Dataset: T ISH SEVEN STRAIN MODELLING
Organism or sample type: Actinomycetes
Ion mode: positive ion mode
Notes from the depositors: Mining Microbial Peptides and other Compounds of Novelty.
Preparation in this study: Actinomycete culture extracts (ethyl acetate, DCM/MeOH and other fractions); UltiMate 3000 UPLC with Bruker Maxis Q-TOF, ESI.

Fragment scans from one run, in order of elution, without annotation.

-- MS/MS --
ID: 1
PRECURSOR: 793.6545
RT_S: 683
Product m/z   Rel. Int.
=======================
   106.9675           2
   123.1185           2
   167.0521           3
   172.0347           1
   199.0971           2
   226.9491           1
   233.0666           1
   239.0931           2
   240.0636           1
   241.1359           1
   254.0073           2
   283.2672           2
   309.2858           2
   311.2878           4
   312.2959           2
   336.1758           1
   355.0617           1
   358.0595           1
   377.3053           2
   509.3609           1
   511.0482           1
   547.3309           1
   565.0208           1
   568.7212           2
   617.5016           1
   735.9042           1
   791.5316           1
   793.6492         100

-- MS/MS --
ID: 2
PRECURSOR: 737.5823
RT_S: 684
Product m/z   Rel. Int.
=======================
   283.2607           1
   737.5840         100

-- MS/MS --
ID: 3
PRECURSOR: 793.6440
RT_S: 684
Product m/z   Rel. Int.
=======================
   132.9878           1
   147.0623           1
   169.0340           1
   177.1587           1
   182.0730           1
   216.9359           1
   219.2117           1
   278.9351           1
   312.2983           3
   316.2245           1
   342.0993           1
   347.9806           1
   361.1611           1
   396.2692           1
   415.0215           1
   499.3659           1
   501.3488           1
   506.1307           1
   509.3482           1
   617.5062           1
   657.3435           1
   730.5551           1
   789.6759           1
   791.3887           1
   793.6462         100

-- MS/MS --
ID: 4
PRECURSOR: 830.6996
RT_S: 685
Product m/z   Rel. Int.
=======================
   283.2621           5
   284.2636           2
   309.2761         100
   310.2802          20
   311.2808           2
   828.6898           2
   830.7063           4

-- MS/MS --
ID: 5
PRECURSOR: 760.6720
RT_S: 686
Product m/z   Rel. Int.
=======================
   176.0620           3
   211.0978           5
   238.0479           3
   255.2328           7
   257.2096           4
   258.2223           3
   261.2106           3
   283.2616         100
   284.2448           6
   284.2670           8
   285.2800           3
   298.0919           3
   309.2791          22
   310.2699           3
   310.9902           3
   311.2949           3
   316.9648           4
   317.2135           3
   339.0094           3
   371.3143           4
   428.9874           3
   479.3481           3
   551.5096           4
   587.4549           3
   587.5379           3
   692.5618           3
   738.0583           3
   757.5865           3

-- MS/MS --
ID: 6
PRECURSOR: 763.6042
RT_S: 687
Product m/z   Rel. Int.
=======================
   283.2634           3
   284.2653           1
   761.5897           1
   763.6049         100

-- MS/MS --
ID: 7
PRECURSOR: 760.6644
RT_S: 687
Product m/z   Rel. Int.
=======================
   211.0923           3
   255.2316           6
   283.2632         100
   284.2649          18
   309.2786          51
   310.2804          12
   311.2901           4
   505.3528           3
   551.5025           3
   760.6630           8

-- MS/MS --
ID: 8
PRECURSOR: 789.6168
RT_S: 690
Product m/z   Rel. Int.
=======================
   283.2593           1
   284.2702           1
   309.2759           4
   310.2847           2
   311.2916           4
   312.2935           2
   786.6810           1
   787.5971           1
   787.6794           1
   789.6164         100

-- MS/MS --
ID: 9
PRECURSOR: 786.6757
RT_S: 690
Product m/z   Rel. Int.
=======================
   117.9573           3
   170.9599           2
   190.9465           2
   196.9786           2
   239.0874           3
   282.2522           3
   283.2606          18
   284.2648           3
   291.2705           2
   309.2768         100
   310.2794          26
   311.2923          32
   312.2977           5
   344.9850           2
   355.2292           3
   415.1493           2
   508.3859           2
   568.9873           2
   581.3666           2
   627.3436           2
   760.5353           2
   782.6039           2
   783.5541           3
   784.6033           3
   786.6730           8

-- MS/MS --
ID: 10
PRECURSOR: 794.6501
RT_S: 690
Product m/z   Rel. Int.
=======================
   115.9528           3
   167.0565           5
   176.0703           4
   187.0105           3
   220.2689           2
   228.0346           3
   281.0588           3
   300.0499           3
   321.2613           3
   330.8536           3
   393.2347           3
   491.3242           2
   541.3789           2
   593.3024           3
   659.1859           3
   677.0042           3
   790.5725          51
   790.6395         100
   791.0803           2
   791.5818          29
   791.6420          79
   792.5945          17
   792.6531          20
   793.0860           3

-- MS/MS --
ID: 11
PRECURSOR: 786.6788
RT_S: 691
Product m/z   Rel. Int.
=======================
   283.2620           6
   284.2618           3
   309.2762         100
   310.2815          23
   311.2913          11
   645.5587           2
   782.6202           3
   786.6772           4

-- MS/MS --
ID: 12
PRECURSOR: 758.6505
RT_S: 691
Product m/z   Rel. Int.
=======================
   283.2613         100
   284.2629          17
   309.2766          90
   310.2816          15
   311.2892           4

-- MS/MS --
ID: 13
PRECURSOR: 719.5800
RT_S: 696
Product m/z   Rel. Int.
=======================
   283.2616           1
   719.5790         100

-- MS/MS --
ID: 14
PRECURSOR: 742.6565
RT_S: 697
Product m/z   Rel. Int.
=======================
   139.1099          10
   149.9494           8
   158.9729          11
   167.0550          10
   183.1423          11
   185.0584          10
   219.0030           8
   260.8999           9
   277.1117           8
   283.2391           9
   283.2676          40
   291.1664          10
   301.1918           9
   302.9579           9
   307.2685          15
   309.2495          12
   309.2815         100
   310.2821          19
   343.3171          14
   344.0136           8
   390.2321           9
   605.5090          15
   638.0557           7
   698.4227          10
   704.0208           8
   721.3923           8
   739.5829          18
   739.6317          12

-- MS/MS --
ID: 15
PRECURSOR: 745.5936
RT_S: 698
Product m/z   Rel. Int.
=======================
   176.0641           1
   190.9797           1
   195.0975           1
   195.1284           1
   215.9774           1
   265.2472           1
   283.2665           2
   284.2718           1
   309.2817           4
   310.2907           1
   311.2954           1
   437.2133           1
   745.5960         100

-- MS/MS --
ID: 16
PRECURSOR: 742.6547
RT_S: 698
Product m/z   Rel. Int.
=======================
   111.0811           3
   125.1331           3
   147.0770           3
   174.0519           3
   177.0687           3
   180.0801           3
   212.1473           3
   232.9566           3
   247.2422           5
   260.1087           2
   283.2624          15
   284.2677           5
   307.6809           4
   309.2800         100
   310.2824          25
   311.2917           5
   389.2523           3
   433.3804           3
   437.3241           3
   463.3406           4
   467.2007           3
   613.4102           2
   724.6057           3
   739.4521           3
   739.6048           6
   742.6495           4

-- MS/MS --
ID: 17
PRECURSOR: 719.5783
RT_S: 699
Product m/z   Rel. Int.
=======================
   719.5781         100

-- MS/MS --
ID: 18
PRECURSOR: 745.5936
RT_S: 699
Product m/z   Rel. Int.
=======================
   283.2646           1
   309.2747           1
   310.2778           1
   745.5929         100

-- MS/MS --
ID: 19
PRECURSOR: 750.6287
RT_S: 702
Product m/z   Rel. Int.
=======================
   162.0462           3
   276.1889           2
   283.2607           4
   745.5856           3
   746.5952          61
   747.6008          99
   748.6051          35
   750.6303         100

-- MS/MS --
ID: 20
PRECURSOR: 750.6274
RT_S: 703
Product m/z   Rel. Int.
=======================
   158.0204           1
   176.0767           1
   184.9789           1
   203.0394           1
   217.1063           1
   220.0049           1
   283.2657           3
   347.0738           1
   393.2977           1
   414.9349           1
   430.7972           1
   467.3705           2
   479.3263           1
   688.9760           1
   705.5097           1
   746.5980          30
   747.4889           1
   747.6050          36
   748.4666           1
   748.5220           1
   748.6064          11
   750.6287         100

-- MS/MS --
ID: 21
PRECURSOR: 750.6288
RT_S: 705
Product m/z   Rel. Int.
=======================
   283.2618           2
   311.2942           1
   327.2318           2
   746.5264           1
   746.5974          12
   747.6000          15
   748.6068          10
   750.6263         100

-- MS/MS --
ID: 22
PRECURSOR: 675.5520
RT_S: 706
Product m/z   Rel. Int.
=======================
   123.1167           1
   162.9947           1
   255.2363           1
   283.2599           1
   284.2616           1
   295.0400           1
   309.2824           1
   327.2350           1
   328.3967           1
   331.1615           1
   673.4431           1
   675.5516         100

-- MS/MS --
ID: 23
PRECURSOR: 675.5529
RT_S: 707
Product m/z   Rel. Int.
=======================
   283.2613           1
   611.4969           1
   675.5542         100

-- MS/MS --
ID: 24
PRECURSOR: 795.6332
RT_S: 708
Product m/z   Rel. Int.
=======================
   125.0928           2
   131.1604           1
   162.0580           2
   164.1499           2
   194.1032           2
   239.0907           3
   281.0971           1
   283.2666           2
   311.2893           2
   312.2943           4
   315.1843           2
   356.2472           2
   381.0057           2
   446.2330           2
   468.2494           2
   505.0102           2
   595.3723           2
   596.9347           1
   601.3353           2
   621.4122           1
   664.6562           1
   684.0806           2
   711.0161           1
   738.5059           1
   791.6033           3
   792.5463           2
   793.6624           2
   795.6302         100

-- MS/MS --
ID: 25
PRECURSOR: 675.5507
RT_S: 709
Product m/z   Rel. Int.
=======================
   255.2339           1
   283.2683           1
   675.5534         100

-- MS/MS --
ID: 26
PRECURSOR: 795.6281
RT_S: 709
Product m/z   Rel. Int.
=======================
   123.0406           2
   133.9720           2
   139.0695           2
   171.0036           3
   175.0453           2
   204.0672           5
   220.1012           2
   269.2543           3
   283.2615           2
   284.2589           2
   297.2765           2
   298.2870           2
   309.2737           2
   310.2842           5
   319.0034           2
   322.1241           2
   443.2102           2
   455.9715           2
   525.1689           2
   561.0694           2
   573.3422           2
   643.5121           2
   657.4557           2
   686.9842           2
   727.4761           2
   792.7733           2
   793.6375           4
   795.6332         100

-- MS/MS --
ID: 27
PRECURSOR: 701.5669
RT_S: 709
Product m/z   Rel. Int.
=======================
   133.9740           1
   158.9711           1
   190.0998           1
   199.1343           1
   217.0848           1
   255.2241           1
   282.2557           1
   284.2661           1
   292.1335           1
   293.1698           1
   309.2787           2
   311.3058           1
   312.2896           1
   325.2763           1
   326.9821           1
   355.0579           1
   420.3186           1
   450.9695           1
   478.3140           1
   527.3392           1
   578.0266           1
   615.4447           1
   631.5287           1
   632.5317           1
   701.5679         100

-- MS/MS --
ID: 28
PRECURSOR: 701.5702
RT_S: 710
Product m/z   Rel. Int.
=======================
   109.1001           1
   132.9828           1
   137.1303           1
   209.0799           1
   227.1368           1
   263.1531           1
   263.2021           1
   269.0964           1
   273.0455           1
   281.2401           1
   283.2618           2
   286.1049           1
   293.1435           1
   293.2359           1
   309.2786           1
   310.2767           1
   311.2800           1
   315.0454           1
   316.9646           1
   331.1845           1
   333.1450           1
   346.9270           1
   353.2985           1
   523.1619           1
   524.4728           1
   631.5192           1
   699.4415           1
   701.5670         100

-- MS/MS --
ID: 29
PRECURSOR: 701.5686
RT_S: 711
Product m/z   Rel. Int.
=======================
   112.1230           1
   158.9565           1
   203.0152           1
   206.0450           1
   207.9509           1
   209.0688           1
   225.0411           1
   226.9417           1
   228.1842           1
   282.2735           1
   283.2609           1
   284.2469           1
   296.2672           1
   309.2769           1
   310.2906           1
   347.2667           1
   419.3037           1
   442.2292           1
   479.3250           1
   639.8907           1
   653.0018           1
   701.5702         100

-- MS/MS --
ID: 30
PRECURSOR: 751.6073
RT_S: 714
Product m/z   Rel. Int.
=======================
   132.9795           2
   139.0738           1
   162.0462           1
   189.1656           1
   239.0940           1
   261.1313           1
   268.0023           1
   269.1399           1
   283.2621           1
   311.2986           1
   312.2966           1
   315.1848           1
   329.2293           1
   368.3722           1
   400.0573           1
   453.2266           1
   455.3415           1
   460.9975           1
   469.3469           1
   574.5618           1
   579.3605           3
   705.4958           3
   706.5051           1
   710.9807           1
   736.9797           1
   748.6004           2
   749.6311          29
   751.6106         100

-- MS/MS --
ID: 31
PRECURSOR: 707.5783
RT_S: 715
Product m/z   Rel. Int.
=======================
   151.0676           2
   175.0426           3
   177.0726           2
   192.1103           2
   244.0627           2
   256.0193           2
   261.1346           2
   311.3036           2
   329.2241           2
   339.1785           4
   345.1767           4
   381.1925           2
   399.0006           2
   407.0261           2
   411.2383           2
   423.3600           2
   470.2148           2
   495.2697           3
   496.2726           4
   551.3401           4
   573.3561           2
   591.3019           2
   607.3864           4
   703.5778           7
   704.5847          11
   705.5287           2
   705.5997           5
   707.5803         100

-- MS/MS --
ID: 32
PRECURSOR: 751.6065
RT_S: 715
Product m/z   Rel. Int.
=======================
   175.0316           1
   176.0664           1
   237.0094           1
   239.0937           2
   252.9716           1
   268.0154           1
   283.2628           1
   284.2641           1
   285.2791           1
   295.1031           1
   299.0675           1
   299.2924           1
   311.2911           1
   319.2463           1
   328.2326           1
   363.1303           1
   372.9008           1
   373.9937           1
   408.2398           1
   428.2689           1
   541.3340           1
   579.3599           1
   580.3659           1
   612.4999           1
   705.5434           1
   748.5953           1
   749.6402           7
   751.6100         100

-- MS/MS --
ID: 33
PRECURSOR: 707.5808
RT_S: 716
Product m/z   Rel. Int.
=======================
   131.0058           2
   176.0617           3
   200.9390           1
   225.0981           1
   226.9651           1
   269.2461           2
   270.0453           1
   277.1535           2
   287.1140           1
   297.2775           2
   334.0233           1
   335.2288           1
   495.2574           2
   551.3172           2
   552.3337           3
   575.3032           1
   621.4484           1
   637.4847           1
   643.5059           1
   645.0638           1
   664.4632           2
   703.5641           1
   704.3549           1
   704.4860           1
   704.5870           6
   705.2100           1
   705.5720           2
   707.5808         100

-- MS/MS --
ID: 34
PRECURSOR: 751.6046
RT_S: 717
Product m/z   Rel. Int.
=======================
   117.9625           1
   167.0674           1
   174.9359           1
   225.0404           1
   226.0461           1
   245.1315           1
   255.2299           1
   270.2605           1
   298.2809           1
   305.1273           1
   322.9442           1
   327.2102           1
   327.2343           1
   333.1488           1
   337.3225           1
   453.2259           2
   457.2960           1
   525.0065           1
   583.9886           1
   611.5374           1
   639.4635           1
   705.5052           2
   747.6015           2
   749.4695           1
   749.6024           3
   749.6354           3
   749.7050           1
   751.6113         100

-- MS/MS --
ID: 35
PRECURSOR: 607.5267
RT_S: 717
Product m/z   Rel. Int.
=======================
   135.0048           4
   143.0121           5
   148.0003           3
   184.8882           5
   190.9722           4
   204.0554           3
   247.0248           3
   255.2367           4
   268.9457           6
   278.2927           4
   282.2722           4
   285.0060           3
   299.3052           3
   309.3102           4
   310.2914           4
   327.2189           5
   329.2496           4
   351.2982           5
   395.1146           4
   395.1783           4
   500.9980           3
   539.0424           3
   605.1198           3
   605.5082          36
   607.5307         100

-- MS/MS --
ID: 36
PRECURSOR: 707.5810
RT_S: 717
Product m/z   Rel. Int.
=======================
   106.9606           2
   139.0733           3
   161.0161           2
   170.0290           4
   176.0645           4
   178.9915           2
   200.9646           2
   217.0372           3
   285.0322           2
   295.1117           2
   297.1393           3
   357.1870           2
   361.0235           2
   386.9776           2
   393.9973           2
   450.2001           3
   453.3650           3
   489.3827           3
   495.2617           4
   496.2715           4
   515.0458           2
   552.3538           2
   569.3699           2
   639.5554           3
   703.5869           3
   704.5822           8
   705.5845           5
   707.5736         100

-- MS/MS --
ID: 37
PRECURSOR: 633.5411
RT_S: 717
Product m/z   Rel. Int.
=======================
   212.9414           2
   295.0421           3
   322.9923           2
   323.1596           3
   328.9651           3
   346.0195           3
   379.3224           3
   550.9849           2
   631.4507           3
   631.5328           8
   633.5443         100

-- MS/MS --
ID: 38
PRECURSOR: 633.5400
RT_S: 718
Product m/z   Rel. Int.
=======================
   132.9895           3
   176.0717           2
   226.9548           4
   257.2413           3
   295.0906           2
   297.0115           3
   349.1550           2
   576.9612           2
   631.4214           3
   631.5272          11
   633.5423         100

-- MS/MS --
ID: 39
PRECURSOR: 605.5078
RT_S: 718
Product m/z   Rel. Int.
=======================
   135.9668           8
   176.0703           9
   185.1254           6
   191.0257           8
   203.1141           6
   226.9581           7
   229.0388           5
   240.9663           6
   255.2280          13
   271.0577           5
   283.2655          10
   285.2721           5
   293.0389           6
   330.1519           5
   341.0538           5
   375.2080           5
   377.1839           7
   399.1446           6
   401.1638           7
   435.2745           7
   441.2465           6
   445.2286           6
   459.3178           6
   476.9485           5
   598.6052           5
   603.4056          10
   605.5083         100

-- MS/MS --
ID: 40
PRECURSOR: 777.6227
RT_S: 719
Product m/z   Rel. Int.
=======================
   158.9709           4
   167.0530           4
   217.0534           5
   229.1873           5
   238.1675           4
   240.1118           7
   293.1682           4
   311.2904           4
   323.2843           6
   437.9723           4
   440.9781           4
   456.2514           4
   473.9915           4
   487.0041           4
   508.0114           4
   522.9754           6
   606.5232           4
   611.5037           3
   644.4133           4
   720.2927           4
   775.6233           4
   777.6232         100

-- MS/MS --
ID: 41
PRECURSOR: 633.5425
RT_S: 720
Product m/z   Rel. Int.
=======================
   126.0820           4
   132.9836           3
   158.9615           3
   158.9872           4
   175.1478           3
   184.9701           4
   211.0903           3
   226.9448           4
   233.1113           3
   278.9554           4
   279.1179           3
   345.1913           3
   366.3134           3
   377.1885           4
   379.3220           3
   501.2917           3
   517.3813           3
   544.9104           3
   631.5388          17
   631.5971           5
   633.5388         100

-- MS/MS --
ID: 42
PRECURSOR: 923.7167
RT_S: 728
Product m/z   Rel. Int.
=======================
   174.0036           2
   176.0800           3
   182.9058           3
   190.9384           2
   275.0832           2
   281.1281           2
   284.8100           3
   309.2798           5
   310.2828           5
   310.8205           2
   311.2897           8
   312.0542           2
   312.3056           4
   313.3033           2
   328.1543           3
   355.0807           2
   356.8758           2
   371.1051           2
   376.9535           2
   386.9845           2
   409.1545           3
   444.9793           2
   457.9690           2
   530.1409           2
   757.6016           2
   857.0013           3
   922.0014           5
   923.7155         100

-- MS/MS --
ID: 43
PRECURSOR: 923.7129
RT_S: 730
Product m/z   Rel. Int.
=======================
   133.9827           2
   142.9785           2
   153.0493           2
   183.1375           2
   199.0166           2
   206.0714           2
   239.1248           2
   284.8194           2
   309.2790           6
   310.2834           7
   311.2958           7
   312.2903          10
   337.2992           2
   349.1480           3
   375.2367           2
   384.2365           2
   387.7567           2
   419.2140           2
   428.0105           2
   437.1777           2
   461.0980           2
   474.9932           2
   551.0269           2
   665.0994           2
   701.5740           3
   921.9866           2
   922.1135           2
   923.7112         100

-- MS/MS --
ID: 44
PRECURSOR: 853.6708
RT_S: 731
Product m/z   Rel. Int.
=======================
   133.0872           2
   136.0741           2
   165.1080           2
   180.8956           1
   190.9034           1
   191.0636           1
   195.0633           2
   240.2249           2
   262.1518           2
   283.2582           8
   285.2708           1
   309.2707           1
   311.2698           2
   312.2943           3
   313.2748           1
   314.1994           1
   333.0917           2
   337.9741           1
   353.8602           2
   356.9948           2
   372.3141           1
   418.9811           2
   450.9606           2
   506.5974           1
   547.4452           1
   581.0344           2
   731.6235           2
   853.6606         100

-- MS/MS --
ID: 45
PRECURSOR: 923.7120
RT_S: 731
Product m/z   Rel. Int.
=======================
   125.0649          17
   133.0845          12
   142.9360          13
   158.9139          19
   198.9644          16
   240.9577          16
   244.0691          14
   246.1216          12
   284.8271          16
   288.0776          14
   309.2725          66
   310.2745          60
   311.2599          18
   311.2890          49
   312.2896         100
   339.2736          15
   416.9841          14
   433.0889          21
   463.7103          12
   541.0469          15
   768.1880          14
   920.6412          17
   921.9897          22
   922.0434          15

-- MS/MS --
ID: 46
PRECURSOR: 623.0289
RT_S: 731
Product m/z   Rel. Int.
=======================
   204.9684           5
   207.9783           4
   245.9399           5
   274.9384           4
   289.9393           6
   290.9309           6
   291.9398           4
   309.9453           8
   311.9461           6
   331.9541           9
   336.9423           5
   351.9641           5
   353.9538           8
   371.9593           6
   373.9672           6
   393.9648          16
   395.9650           5
   413.9708          10
   415.9671          12
   455.9841          24
   457.9844           7
   475.9927          27
   476.9876           5
   477.9827          46
   539.9990         100
   541.0010          10
   558.0139          40
   623.0242          90

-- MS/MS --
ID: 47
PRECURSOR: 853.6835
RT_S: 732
Product m/z   Rel. Int.
=======================
   146.9985          19
   170.0310          19
   190.9126          17
   265.2504          26
   282.8244          17
   283.2601          64
   284.2689         100
   292.8501          16
   301.2540          16
   311.2885          57
   312.2860          33
   312.3187          22
   313.2927          27
   317.2014          17
   333.2029          17
   337.3190          18
   346.2686          17
   379.1275          21
   392.8848          20
   459.0656          21
   459.8375          17
   484.1635          23
   535.8909          17
   597.4294          39
   685.1951          19
   737.7589          17
   786.4379          22
   807.9732          17

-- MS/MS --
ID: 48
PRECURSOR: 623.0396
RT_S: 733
Product m/z   Rel. Int.
=======================
   125.9891           6
   216.9219           5
   245.9307           5
   269.9328           6
   287.9445           6
   289.9407           8
   291.9359           4
   292.9224           8
   329.9546           4
   331.9517          17
   332.9424           8
   349.9607           5
   351.9561          13
   353.9510          12
   373.9599           6
   393.9648          33
   411.9668           5
   413.9703          21
   414.9516           5
   415.9645          20
   455.9838          20
   457.9710           6
   475.9859          19
   477.9842          39
   478.9830           6
   539.9984         100
   541.0043          15
   558.0084          36

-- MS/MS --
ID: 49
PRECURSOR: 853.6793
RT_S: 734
Product m/z   Rel. Int.
=======================
   111.1146           1
   170.0307           1
   216.9272           1
   226.1153           1
   226.9497           1
   227.1035           1
   256.9622           1
   262.8807           1
   279.8989           1
   283.2560           2
   284.2704           2
   311.2909           1
   312.2868           1
   320.8810           1
   326.9478           1
   344.8834           1
   362.9215           1
   366.9865           1
   378.8984           1
   379.0232           1
   409.8986           1
   447.9179           1
   490.8204           1
   628.8175           1
   645.5496           1
   645.7896           1
   835.6407           1
   853.6708         100

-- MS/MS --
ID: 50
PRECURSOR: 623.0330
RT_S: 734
Product m/z   Rel. Int.
=======================
   204.9774           5
   216.9228           4
   226.9531           7
   245.9343           7
   247.9291           6
   268.9873           5
   269.9393           4
   274.9326           8
   285.9520           6
   287.9481           8
   289.9431           5
   309.9503           5
   331.9535          11
   351.9630          12
   352.9488           5
   353.9533           7
   354.9402           5
   393.9692          18
   413.9751          15
   414.9549           5
   415.9728          14
   455.9848          17
   475.9926          20
   477.9891          35
   540.0002         100
   541.0106          13
   558.0149          23
   623.0311          80

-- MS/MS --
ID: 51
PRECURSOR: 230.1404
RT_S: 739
Product m/z   Rel. Int.
=======================
   107.0600          16
   108.0638           1
   109.0738           2
   113.1138           2
   122.9613           2
   124.0849          32
   125.0901           7
   131.0595           8
   137.9686           2
   141.1021           2
   143.0609           3
   146.0729           1
   147.0945           2
   148.0874          40
   149.0832          25
   150.0783           4
   151.0719           2
   172.0882          11
   174.0742           4
   189.1128          13
   190.0889           3
   190.1069           4
   191.1424           3
   193.1207           2
   211.0932           1
   213.1122           4
   228.1140           2
   230.1401         100
